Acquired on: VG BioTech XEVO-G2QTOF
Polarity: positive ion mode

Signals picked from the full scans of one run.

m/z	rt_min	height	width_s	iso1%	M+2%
614.481	11.09	1.7e2	8	-	-
102.074	11.09	1.4e2	9	-	-
136.022	11.10	2.6e2	17	-	-
142.096	11.10	1.7e2	7	-	-
351.189	11.10	1.5e2	7	-	-
343.230	11.10	1.2e2	8	-	-
123.079	11.10	1.2e2	7	-	-
279.097	11.11	3.0e2	11	-	-
282.220	11.11	2.3e2	12	-	-
431.188	11.11	1.5e2	10	-	-
235.181	11.13	3.2e2	11	-	-
297.235	11.13	1.6e2	4	-	-
309.228	11.13	1.4e2	10	-	-
354.412	11.14	2.3e2	5	-	-
365.168	11.14	2.2e2	6	-	-
563.204	11.14	1.7e2	7	-	-
283.229	11.14	1.4e2	3	-	-
811.520	11.14	1.3e2	13	-	-
158.153	11.14	1.2e2	19	-	-
100.077	11.15	4.0e2	3	-	-
254.156	11.15	3.4e2	13	-	-
187.127	11.15	2.8e2	19	-	-
591.394	11.15	2.0e2	6	-	-
233.079	11.15	1.9e2	9	-	-
459.303	11.15	1.4e2	14	-	-
459.317	11.16	1.5e2	9	-	-
367.193	11.16	1.5e2	6	-	-
102.091	11.16	1.3e2	43	-	-
723.459	11.16	1.3e2	7	-	-
591.267	11.17	2.1e2	7	-	-
359.230	11.17	1.3e2	7	-	-
354.405	11.18	2.6e2	8	-	-
289.146	11.18	2.2e2	12	-	-
637.268	11.18	1.8e2	5	-	-
139.988	11.18	1.5e2	5	-	-
103.957	11.18	1.4e2	20	-	-
611.354	11.18	1.3e2	5	-	-
200.166	11.22	3.6e2	11	-	-
561.380	11.22	1.8e2	5	-	-
599.419	11.22	1.6e2	5	-	-
